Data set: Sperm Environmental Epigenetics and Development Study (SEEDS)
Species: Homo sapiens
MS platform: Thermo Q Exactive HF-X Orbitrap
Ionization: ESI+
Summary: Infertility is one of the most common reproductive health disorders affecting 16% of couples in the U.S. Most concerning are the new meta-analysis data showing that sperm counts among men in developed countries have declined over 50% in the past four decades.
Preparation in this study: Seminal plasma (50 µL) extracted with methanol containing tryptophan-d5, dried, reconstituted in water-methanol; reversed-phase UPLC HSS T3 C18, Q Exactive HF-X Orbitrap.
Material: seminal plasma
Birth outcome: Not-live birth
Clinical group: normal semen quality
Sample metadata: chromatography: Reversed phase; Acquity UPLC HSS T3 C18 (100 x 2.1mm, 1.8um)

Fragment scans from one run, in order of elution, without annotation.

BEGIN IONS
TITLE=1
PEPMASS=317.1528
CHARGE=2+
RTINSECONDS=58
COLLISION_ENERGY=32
136.076 100
317.154 41
195.088 21
110.071 17
129.102 14
119.049 11
84.081 11
470.236 10
276.155 10
308.640 10
167.093 9
102.055 9
178.061 8
91.054 8
137.079 7
84.044 6
148.057 4
122.071 4
END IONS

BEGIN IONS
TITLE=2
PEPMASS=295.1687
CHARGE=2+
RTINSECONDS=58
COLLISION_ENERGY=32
72.081 100
129.102 44
490.261 21
143.118 20
419.224 17
186.124 15
259.037 12
171.113 12
84.081 10
234.109 9
344.193 7
55.055 6
214.017 5
257.162 5
491.265 4
73.084 3
192.033 3
147.076 3
END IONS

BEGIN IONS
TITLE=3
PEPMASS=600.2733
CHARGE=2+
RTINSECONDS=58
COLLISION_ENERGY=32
600.275 100
110.071 18
159.076 11
392.706 8
591.273 7
591.769 7
536.232 6
542.760 5
532.321 5
253.089 5
784.418 5
647.342 4
84.081 4
87.055 4
187.072 4
404.234 3
141.066 3
536.730 3
END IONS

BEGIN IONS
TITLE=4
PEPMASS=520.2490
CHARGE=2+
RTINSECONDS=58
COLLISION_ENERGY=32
520.252 100
110.071 38
511.742 12
511.253 10
392.706 9
113.071 8
498.731 8
84.080 6
147.076 6
647.349 6
253.093 6
456.204 5
532.319 5
129.103 4
512.236 4
328.661 4
447.200 4
404.228 4
END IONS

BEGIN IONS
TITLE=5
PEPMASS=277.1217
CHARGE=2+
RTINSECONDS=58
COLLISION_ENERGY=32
84.044 100
148.060 100
259.092 92
130.050 78
241.082 65
102.055 29
110.072 24
213.087 12
195.076 11
156.078 9
260.077 7
268.607 6
214.070 6
267.108 5
114.055 5
84.081 5
249.099 5
159.076 4
END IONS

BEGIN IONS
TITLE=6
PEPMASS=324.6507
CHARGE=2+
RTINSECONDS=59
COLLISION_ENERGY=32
72.081 100
129.102 48
419.224 23
201.124 23
174.038 19
186.124 14
548.269 12
84.081 11
221.103 11
234.108 11
249.098 11
229.118 10
110.072 9
55.055 8
102.055 7
84.045 6
112.051 5
304.162 5
END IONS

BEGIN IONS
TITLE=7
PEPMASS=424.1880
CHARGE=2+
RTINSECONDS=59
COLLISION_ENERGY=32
424.188 100
110.071 76
129.102 37
84.081 33
350.663 24
195.087 21
84.045 20
415.179 15
167.090 12
378.138 12
102.055 10
276.154 10
304.152 9
351.162 9
544.230 9
148.061 8
435.164 7
130.050 7
END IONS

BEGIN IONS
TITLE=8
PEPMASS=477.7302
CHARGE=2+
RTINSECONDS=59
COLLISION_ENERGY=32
110.071 100
477.731 95
387.194 19
195.086 15
396.200 12
373.196 8
319.141 8
129.102 6
387.693 6
468.722 6
636.314 6
136.076 5
469.222 5
305.136 5
138.067 4
167.093 4
111.074 3
156.077 3
END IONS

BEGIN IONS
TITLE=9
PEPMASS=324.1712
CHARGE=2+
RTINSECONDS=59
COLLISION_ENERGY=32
72.081 100
129.102 48
419.225 24
201.123 24
548.270 13
186.123 13
84.081 12
234.109 12
221.103 11
249.098 9
229.117 9
55.054 9
102.055 8
110.072 7
530.260 7
402.200 5
420.222 5
112.052 5
END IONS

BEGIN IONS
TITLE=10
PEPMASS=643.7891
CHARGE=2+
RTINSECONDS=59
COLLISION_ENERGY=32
643.789 100
110.072 22
159.076 12
635.278 10
436.228 7
129.102 6
734.377 6
634.776 6
619.353 6
591.266 5
253.095 5
586.270 4
187.071 4
141.066 3
591.781 3
234.147 3
871.456 3
436.722 3
END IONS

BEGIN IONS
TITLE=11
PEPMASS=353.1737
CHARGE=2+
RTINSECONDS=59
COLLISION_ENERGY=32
129.102 100
74.060 89
203.103 77
84.044 52
475.251 44
231.097 34
240.134 32
140.071 30
84.081 29
147.077 24
102.055 20
56.050 19
168.065 19
130.050 18
185.092 18
218.113 17
329.181 15
101.071 13
END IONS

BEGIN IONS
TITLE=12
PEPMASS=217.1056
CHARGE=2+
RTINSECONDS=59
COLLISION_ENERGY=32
84.044 100
286.151 43
175.119 32
158.081 22
304.161 19
116.071 14
199.096 14
170.914 14
188.924 13
70.065 12
200.103 11
157.097 9
102.055 9
115.087 7
112.089 6
84.081 6
287.152 6
198.981 5
END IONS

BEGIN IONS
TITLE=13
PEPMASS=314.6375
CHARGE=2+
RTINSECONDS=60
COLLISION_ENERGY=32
129.102 100
240.136 35
88.039 19
84.081 18
110.071 17
84.044 13
222.125 11
223.109 9
133.061 8
249.098 7
129.124 6
221.102 5
195.112 5
70.029 4
204.135 4
276.114 4
139.087 4
102.054 3
END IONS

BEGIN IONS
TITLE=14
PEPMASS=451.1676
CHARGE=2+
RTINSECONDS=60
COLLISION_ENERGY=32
159.077 100
110.071 51
187.072 33
88.039 31
106.050 25
253.093 25
141.066 20
84.044 16
715.267 11
698.232 8
442.653 8
99.055 8
451.166 8
482.159 7
87.055 7
156.076 6
129.102 6
796.279 6
END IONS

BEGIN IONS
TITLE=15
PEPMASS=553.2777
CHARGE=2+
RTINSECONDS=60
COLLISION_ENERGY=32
129.102 100
156.077 52
110.071 45
159.076 41
203.103 39
84.081 37
231.097 33
270.108 29
147.077 28
234.107 25
240.136 22
84.044 21
130.050 21
544.759 19
267.109 18
186.124 18
398.171 18
438.230 17
END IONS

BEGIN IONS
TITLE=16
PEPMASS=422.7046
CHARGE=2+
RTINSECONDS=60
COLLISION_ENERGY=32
110.071 100
84.044 41
105.066 39
60.045 36
192.024 34
84.081 32
129.103 27
216.097 26
174.013 24
243.108 15
629.249 14
181.062 13
86.097 12
225.100 12
378.049 11
74.060 11
102.055 10
414.171 10
END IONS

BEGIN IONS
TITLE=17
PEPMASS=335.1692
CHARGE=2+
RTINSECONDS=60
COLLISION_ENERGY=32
110.071 100
335.171 86
156.077 36
84.044 25
84.081 21
72.081 19
102.055 17
129.102 16
239.151 15
312.167 13
195.088 11
514.260 10
330.142 10
159.077 10
486.265 9
114.055 9
167.093 8
148.061 8
END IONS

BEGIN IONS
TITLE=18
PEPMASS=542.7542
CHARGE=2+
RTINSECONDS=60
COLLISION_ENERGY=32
534.244 100
542.755 65
533.750 59
129.102 55
110.071 52
520.250 37
534.742 37
84.044 34
84.081 33
101.071 22
520.750 19
218.150 16
241.081 14
240.091 13
212.103 12
525.729 11
195.077 11
525.236 10
END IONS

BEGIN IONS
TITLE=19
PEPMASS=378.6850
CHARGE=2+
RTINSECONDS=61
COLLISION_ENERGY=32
231.097 100
203.103 100
140.071 28
148.060 22
74.060 20
168.065 19
259.092 18
84.044 16
185.092 14
102.055 12
101.071 10
130.050 9
241.082 8
232.100 8
204.106 7
159.076 6
213.087 5
170.044 5
END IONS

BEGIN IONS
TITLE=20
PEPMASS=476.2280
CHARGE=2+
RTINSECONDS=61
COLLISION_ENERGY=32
476.229 100
175.119 10
147.076 8
102.055 7
70.065 6
175.072 5
129.066 4
112.087 4
467.224 4
166.114 3
331.219 3
157.062 3
84.045 2
230.637 2
115.087 2
171.077 2
116.071 2
760.358 2
END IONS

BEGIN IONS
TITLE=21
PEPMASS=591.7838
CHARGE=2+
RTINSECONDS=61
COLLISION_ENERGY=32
591.784 100
110.071 13
133.061 9
583.271 8
244.092 7
431.271 7
84.045 7
568.331 6
129.102 6
582.770 6
534.266 6
84.081 4
226.083 4
696.396 3
470.238 3
547.264 3
525.756 3
249.098 3
END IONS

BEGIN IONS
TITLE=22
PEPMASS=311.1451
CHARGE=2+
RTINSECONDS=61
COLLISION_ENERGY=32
84.044 100
130.049 66
102.055 61
148.061 56
227.115 45
474.234 41
244.142 38
446.225 32
60.045 31
84.081 24
129.102 21
110.072 17
241.081 16
437.704 14
70.065 14
345.189 13
203.104 10
200.075 10
END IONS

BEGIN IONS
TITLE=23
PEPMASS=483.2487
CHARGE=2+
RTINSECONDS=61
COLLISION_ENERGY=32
483.250 100
110.072 16
159.077 14
568.333 7
270.108 6
431.271 6
84.045 6
474.740 6
129.102 6
404.212 5
84.081 4
101.071 4
412.725 4
133.061 4
474.243 4
438.723 4
417.223 3
221.105 3
END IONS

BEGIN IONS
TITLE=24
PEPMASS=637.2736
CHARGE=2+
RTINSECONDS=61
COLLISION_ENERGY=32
637.279 100
110.071 38
416.093 28
372.072 19
486.736 14
605.332 13
720.354 12
628.255 11
579.754 10
159.077 10
429.215 10
253.094 10
129.104 9
628.778 9
544.243 7
133.063 7
101.404 5
END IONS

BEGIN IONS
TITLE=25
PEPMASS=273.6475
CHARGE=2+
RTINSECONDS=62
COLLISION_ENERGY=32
129.102 100
72.081 26
373.173 13
240.134 13
239.150 12
372.188 10
157.097 9
84.081 8
390.199 5
130.106 5
83.060 3
262.139 3
222.124 3
121.028 2
167.033 2
245.141 2
374.174 2
84.044 2
END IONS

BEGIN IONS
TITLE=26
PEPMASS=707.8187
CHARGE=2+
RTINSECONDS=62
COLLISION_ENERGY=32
707.821 100
110.071 16
500.252 9
699.305 8
159.077 6
698.820 5
862.440 5
747.411 4
129.102 4
650.307 4
253.093 4
500.753 3
187.072 3
699.786 2
591.273 2
668.237 2
999.495 2
619.352 2
END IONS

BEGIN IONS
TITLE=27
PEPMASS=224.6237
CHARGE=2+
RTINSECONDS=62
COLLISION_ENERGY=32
227.041 100
187.108 53
234.145 40
129.102 34
208.033 30
84.081 27
72.081 24
207.032 22
147.113 20
127.087 17
130.086 17
209.032 15
88.039 15
228.023 14
152.070 11
142.085 11
207.104 10
229.006 10
END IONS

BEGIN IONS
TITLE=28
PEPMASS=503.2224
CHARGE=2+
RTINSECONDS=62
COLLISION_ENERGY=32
503.223 100
110.071 31
129.102 19
159.076 16
84.081 14
195.087 12
270.109 8
494.223 8
276.154 8
429.697 7
167.094 6
494.722 5
84.044 5
424.189 5
314.138 5
430.196 4
110.097 4
350.663 4
END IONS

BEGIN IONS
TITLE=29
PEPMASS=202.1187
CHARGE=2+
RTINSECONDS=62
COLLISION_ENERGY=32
175.119 100
84.044 81
183.113 52
274.187 41
72.081 37
140.070 28
116.071 18
102.055 11
101.071 10
70.065 10
60.056 10
158.091 10
138.091 9
74.060 8
168.066 8
156.064 8
137.597 8
173.986 7
END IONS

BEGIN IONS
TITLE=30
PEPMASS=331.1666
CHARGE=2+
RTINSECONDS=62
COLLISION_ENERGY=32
331.166 100
84.044 32
322.161 26
70.065 20
322.657 17
266.645 14
202.124 14
102.055 13
90.055 10
247.140 10
115.087 8
292.637 6
88.040 6
110.072 5
112.087 5
265.140 4
116.071 4
283.632 4
END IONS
